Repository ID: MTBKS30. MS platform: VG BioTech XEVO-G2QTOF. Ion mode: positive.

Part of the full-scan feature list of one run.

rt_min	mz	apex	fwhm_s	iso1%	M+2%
5.48	566.214	1.9e3	5	31	-
5.48	548.200	1.0e3	1	-	-
5.48	1087.457	7.1e2	1	-	-
5.49	1368.583	1.3e3	1	-	-
5.49	707.377	9.1e2	1	-	-
5.49	551.238	7.7e2	1	-	-
5.49	171.090	7.5e2	1	-	-
5.49	1269.656	6.6e2	1	-	-
5.49	405.278	5.9e2	1	-	-
5.49	406.204	1.7e3	3	-	-
5.49	1105.488	1.6e3	3	-	-
5.49	1196.968	6.0e2	1	-	-
5.49	1192.918	5.5e2	1	-	-
5.49	767.395	1.3e3	1	-	-
5.49	505.265	1.2e3	2	-	-
5.49	1194.573	1.1e3	1	-	-
5.49	1185.422	7.3e2	2	-	-
5.49	287.236	6.3e2	4	-	-
5.49	1129.391	6.2e2	3	61	-
5.49	95.085	5.8e2	3	-	-
5.49	505.272	1.2e3	2	-	-
5.49	469.256	7.5e2	4	-	-
5.49	1157.511	5.7e2	4	-	-
5.49	1193.553	1.7e3	2	-	-
5.49	1368.642	9.6e2	2	-	-
5.49	1152.471	8.8e2	1	85	-
5.49	205.070	7.0e2	1	-	-
5.49	469.243	6.2e2	1	-	-
5.50	548.193	9.5e2	4	-	-
5.50	285.223	6.2e2	1	-	-
5.50	575.298	1.3e3	1	-	-
5.50	1167.401	6.1e2	2	-	-
5.50	1103.528	1.5e3	2	-	-
5.50	766.367	1.2e3	1	-	-
5.50	215.179	9.3e2	2	-	-
5.50	1201.911	6.5e2	1	-	-
5.50	1162.006	6.1e2	1	-	-
5.50	1184.401	6.0e2	2	-	-
5.50	707.337	5.8e2	1	-	-
5.50	1366.580	1.6e3	1	-	-
5.50	1192.944	1.3e3	1	-	-
5.50	767.373	1.1e3	2	-	-
5.50	566.230	8.3e2	1	-	-
5.50	1087.500	8.3e2	1	-	-
5.50	1453.066	6.5e2	1	-	-
5.50	547.260	6.4e2	1	-	-
5.50	205.073	6.3e2	1	-	-
5.50	187.058	6.2e2	2	-	-
5.50	1350.625	5.7e2	1	-	-
5.50	431.219	1.5e3	0	-	-
5.50	421.267	1.1e3	1	-	-
5.50	1152.968	1.0e3	3	-	-
5.50	1286.640	8.2e2	1	-	-
5.50	1201.927	8.0e2	1	-	-
5.50	709.294	7.5e2	0	-	-
5.50	171.091	6.5e2	1	-	-
5.50	1162.465	5.9e2	1	-	-
5.51	285.219	7.2e2	1	-	-
5.51	766.383	1.2e3	2	-	-
5.51	1205.432	8.6e2	3	-	-
5.51	413.216	7.7e2	1	-	-
5.51	1193.577	1.1e3	1	-	-
5.51	215.177	1.0e3	3	-	-
5.51	1185.464	8.6e2	3	-	-
5.51	1032.505	6.1e2	1	-	-
5.51	766.368	1.7e3	2	-	-
5.51	1123.530	1.4e3	2	-	-
5.51	1041.547	9.9e2	2	-	-
5.51	1348.594	8.2e2	2	-	-
5.51	1105.528	6.3e2	1	-	-
5.51	1268.638	5.8e2	2	-	-
5.51	1086.452	1.3e3	1	-	-
5.51	1123.464	1.2e3	1	-	-
5.51	575.274	1.1e3	1	-	-
5.51	525.255	7.4e2	1	-	-
5.52	421.277	7.8e2	1	43	-
5.52	127.038	7.5e2	3	-	-
5.52	1192.445	7.1e2	2	-	-
5.52	529.199	6.4e2	1	-	-
5.52	1197.492	5.9e2	1	-	-
5.52	1087.475	1.3e3	1	-	-
5.52	1285.619	1.1e3	0	-	-
5.52	1267.620	9.9e2	1	-	-
5.52	766.353	9.0e2	2	-	-
5.52	1366.602	1.9e3	2	97	-
5.52	1205.468	1.2e3	3	31	-
5.52	1347.551	8.5e2	1	-	-
5.52	1185.431	7.6e2	1	-	-
5.52	451.242	5.6e2	1	-	-
5.52	567.217	7.1e2	4	-	-
5.52	443.303	6.3e2	1	-	-
5.52	1087.519	6.0e2	1	-	-
5.52	1088.465	5.7e2	1	-	-
5.52	592.310	1.1e3	1	-	-
5.52	423.270	6.0e2	1	-	-
5.52	1286.623	5.9e2	2	-	-
5.52	1193.472	7.7e2	1	-	-
5.53	1193.556	8.5e2	1	-	-
5.53	1202.967	7.2e2	1	-	-
5.53	1067.443	7.1e2	2	-	-
5.53	1152.457	6.0e2	1	-	-
5.53	706.352	1.4e3	2	-	-
5.53	575.298	6.9e2	1	-	-
5.53	1068.475	6.4e2	1	-	-
5.53	255.212	5.6e2	1	-	-
5.53	547.247	5.9e2	1	-	-
5.53	1347.611	6.6e2	1	-	-
5.53	431.221	1.4e3	2	-	-
5.53	151.074	7.4e2	5	-	-
5.53	1347.586	6.3e2	1	-	-
5.53	1087.499	6.3e2	1	-	-
5.54	1166.434	1.8e3	3	-	-
5.54	586.225	1.2e3	6	-	-
5.54	443.313	1.0e3	2	-	-
5.54	1067.466	9.6e2	1	-	-
5.54	124.083	8.3e2	4	-	-
5.54	1185.441	8.2e2	1	-	-
5.54	1192.953	7.5e2	2	-	-
5.54	529.188	6.8e2	3	-	-
5.54	1041.519	6.4e2	4	-	-
5.54	618.256	6.2e2	3	-	-
5.54	1161.965	6.1e2	1	-	-
5.54	767.379	7.7e2	1	-	-
5.54	1167.414	6.5e2	1	-	-
5.54	171.091	6.3e2	2	-	-
5.54	1462.582	5.9e2	2	-	-
5.54	287.240	5.6e2	3	-	-
5.54	450.245	6.6e2	1	-	-
5.54	586.238	8.1e2	1	-	-
5.54	765.347	8.1e2	1	-	-
5.55	259.209	6.8e2	1	-	-
5.55	1184.444	1.3e3	2	-	-
5.55	301.216	5.6e2	2	-	-
5.55	556.272	9.8e2	3	-	-
5.55	526.276	9.6e2	1	-	-
5.55	1183.417	1.2e3	1	-	-
5.55	259.199	8.4e2	1	-	-
5.55	1105.498	6.6e2	1	-	-
5.56	299.163	1.1e3	4	-	-
5.56	705.335	9.6e2	1	-	-
5.56	1205.459	9.4e2	1	-	-
5.56	1087.456	5.9e2	2	56	-
5.56	468.243	1.4e3	2	-	-
5.56	567.210	6.2e2	1	-	-
5.56	525.251	1.4e3	1	-	-
5.56	526.264	9.5e2	1	-	-
5.56	1184.459	7.4e2	1	-	-
5.56	1087.497	5.6e2	2	-	-
5.56	487.255	6.1e2	1	-	-
5.57	1201.969	5.7e2	1	38	-
5.57	1192.937	6.9e2	1	24	-
5.57	1204.446	1.9e3	1	-	-
5.57	441.297	1.9e3	3	-	-
5.57	1123.478	5.6e2	1	-	-
5.57	431.225	7.2e2	2	-	-
5.58	524.261	1.5e3	3	-	-
5.58	259.210	7.9e2	1	-	-
5.58	469.256	6.8e2	5	-	-
5.58	287.235	6.7e2	2	-	-
5.58	1205.440	6.3e2	1	-	-
5.58	618.265	6.0e2	1	-	-
5.58	1085.449	5.9e2	2	-	-
5.58	1204.462	1.7e3	1	-	-
5.58	407.291	8.6e2	2	-	-
5.58	1183.471	6.2e2	1	-	-
5.58	524.252	1.1e3	2	-	-
5.58	449.221	1.1e3	2	-	-
5.58	423.280	1.1e3	1	-	-
5.58	443.311	8.3e2	2	-	-
5.58	567.218	5.8e2	1	-	-
5.58	639.193	5.6e2	2	-	-
5.59	259.204	1.4e3	3	18	-
5.59	317.179	5.7e2	1	-	-
5.59	526.271	1.5e3	3	-	-
5.59	639.185	6.4e2	3	-	-
5.59	524.261	1.7e3	1	-	-
5.59	1122.488	1.5e3	1	-	-
5.59	407.288	6.6e2	1	33	-
5.60	451.241	6.1e2	1	-	-
5.60	287.233	5.7e2	1	-	-
5.60	709.306	8.6e2	2	-	-
5.60	661.394	7.2e2	1	-	-
5.60	585.229	1.7e3	1	-	-
5.60	547.203	7.0e2	1	-	-
5.61	441.300	8.8e2	1	-	-
5.61	339.107	8.3e2	3	-	-
5.61	1122.502	6.3e2	1	-	-
5.61	177.054	1.4e3	5	-	-
5.61	565.201	1.4e3	1	-	-
5.62	301.216	8.2e2	5	-	-
5.62	625.258	6.2e2	1	-	-
5.62	441.295	1.0e3	0	-	-
5.62	548.254	6.7e2	1	-	-
5.62	449.231	9.4e2	1	-	-
5.63	592.293	8.7e2	3	-	-
5.63	548.247	5.9e2	1	-	-
5.63	441.288	8.7e2	1	-	-
5.63	594.230	1.1e3	1	-	-
5.63	305.246	6.1e2	3	-	-
5.63	175.148	5.9e2	4	-	-
